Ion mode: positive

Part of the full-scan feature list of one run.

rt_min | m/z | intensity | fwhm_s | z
16.22 | 173.090 | 8.1e0 | 6 | -
16.22 | 115.968 | 6.1e0 | 11 | -
16.22 | 612.492 | 4.1e0 | 8 | -
16.24 | 512.417 | 1.7e1 | 18 | -
16.24 | 658.516 | 1.4e1 | 19 | -
16.24 | 357.268 | 1.1e1 | 8 | -
16.26 | 482.409 | 1.8e1 | 9 | -
16.26 | 468.389 | 1.7e1 | 5 | -
16.27 | 111.522 | 6.1e0 | 10 | -
16.27 | 174.988 | 4.1e0 | 5 | -
16.29 | 453.785 | 1.5e1 | 10 | -
16.29 | 172.988 | 5.1e0 | 8 | -
16.31 | 195.126 | 2.4e1 | 23 | -
16.31 | 556.452 | 1.7e1 | 16 | -
16.31 | 572.450 | 1.6e1 | 14 | -
16.31 | 271.281 | 1.4e1 | 7 | -
16.31 | 628.194 | 1.2e1 | 7 | -
16.31 | 485.386 | 1.1e1 | 10 | -
16.31 | 151.097 | 9.1e0 | 19 | -
16.31 | 439.391 | 8.1e0 | 10 | -
16.32 | 380.336 | 2.2e1 | 13 | -
16.32 | 536.173 | 1.3e1 | 8 | -
16.32 | 571.462 | 7.1e0 | 10 | -
16.32 | 228.187 | 6.4e0 | 7 | -
16.32 | 182.188 | 6.1e0 | 7 | -
16.34 | 658.499 | 1.9e1 | 6 | -
16.34 | 170.097 | 1.6e1 | 18 | -
16.34 | 366.326 | 7.1e0 | 6 | -
16.34 | 101.505 | 4.6e0 | 8 | -
16.34 | 102.012 | 4.1e0 | 10 | -
16.34 | 175.144 | 3.0e0 | 5 | -
16.36 | 142.102 | 1.1e1 | 8 | -
16.36 | 384.349 | 8.1e0 | 5 | -
16.36 | 140.999 | 8.1e0 | 17 | -
16.39 | 391.285 | 2.3e1 | 15 | 1
16.39 | 954.302 | 1.2e1 | 8 | 1
16.39 | 199.183 | 8.1e0 | 6 | -
16.39 | 236.175 | 7.1e0 | 4 | -
16.39 | 104.960 | 4.1e0 | 7 | -
16.41 | 145.989 | 1.4e1 | 10 | -
16.41 | 130.159 | 5.1e0 | 8 | -
16.41 | 111.093 | 5.1e0 | 8 | -
16.43 | 112.016 | 1.5e1 | 6 | -
16.43 | 338.336 | 1.4e1 | 5 | -
16.43 | 929.275 | 1.1e1 | 6 | -
16.44 | 526.441 | 2.6e1 | 13 | -
16.44 | 143.966 | 2.1e1 | 8 | -
16.44 | 952.302 | 1.7e1 | 8 | -
16.44 | 600.472 | 7.1e0 | 13 | -
16.44 | 486.371 | 6.6e0 | 9 | -
16.44 | 121.966 | 4.2e0 | 10 | -
16.44 | 540.444 | 4.1e0 | 14 | -
16.44 | 171.100 | 3.0e0 | 7 | -
16.46 | 439.387 | 5.1e0 | 4 | -
16.46 | 557.486 | 3.0e0 | 7 | -
16.46 | 242.290 | 2.0e0 | 8 | -
16.48 | 271.277 | 1.4e1 | 5 | -
16.48 | 615.487 | 8.9e0 | 7 | -
16.48 | 627.199 | 4.1e0 | 6 | -
16.49 | 424.363 | 2.6e1 | 6 | -
16.49 | 953.294 | 2.0e1 | 8 | -
16.49 | 641.209 | 1.8e1 | 8 | -
16.49 | 625.210 | 1.0e1 | 9 | -
16.49 | 136.024 | 6.1e0 | 10 | -
16.49 | 174.133 | 3.0e0 | 10 | -
16.51 | 624.199 | 1.4e1 | 8 | -
16.51 | 142.098 | 1.4e1 | 13 | -
16.51 | 616.471 | 1.1e1 | 6 | -
16.51 | 186.985 | 6.1e0 | 10 | -
16.51 | 284.289 | 5.8e0 | 15 | -
16.51 | 101.969 | 5.1e0 | 7 | -
16.53 | 654.203 | 2.4e1 | 6 | -
16.53 | 593.168 | 1.1e1 | 11 | -
16.53 | 217.107 | 8.1e0 | 7 | -
16.53 | 656.214 | 8.1e0 | 4 | -
16.53 | 642.520 | 5.1e0 | 6 | -
16.53 | 237.172 | 5.1e0 | 8 | -
16.53 | 451.810 | 3.0e0 | 10 | -
16.56 | 570.468 | 1.3e1 | 7 | -
16.56 | 466.414 | 8.1e0 | 5 | -
16.60 | 425.370 | 7.1e0 | 8 | -
16.61 | 485.392 | 1.2e1 | 8 | -
16.65 | 279.162 | 2.1e1 | 7 | -
16.66 | 371.314 | 2.6e1 | 8 | -
16.66 | 396.337 | 2.0e1 | 22 | -
16.66 | 195.126 | 1.9e1 | 6 | -
16.66 | 297.250 | 3.0e0 | 10 | -
16.68 | 148.935 | 6.1e0 | 12 | -
16.70 | 533.357 | 4.1e0 | 8 | -
16.71 | 170.097 | 1.2e1 | 10 | -
16.71 | 124.091 | 6.8e0 | 15 | -
16.71 | 453.382 | 2.0e0 | 7 | -
16.73 | 190.957 | 1.5e1 | 9 | -
16.73 | 112.019 | 7.1e0 | 12 | -
16.75 | 379.301 | 1.1e1 | 7 | -
16.77 | 440.366 | 2.5e1 | 13 | -
16.77 | 614.500 | 1.4e1 | 18 | -
16.77 | 526.437 | 1.1e1 | 13 | -
16.78 | 103.133 | 4.1e0 | 12 | -
16.78 | 232.023 | 3.0e0 | 6 | -
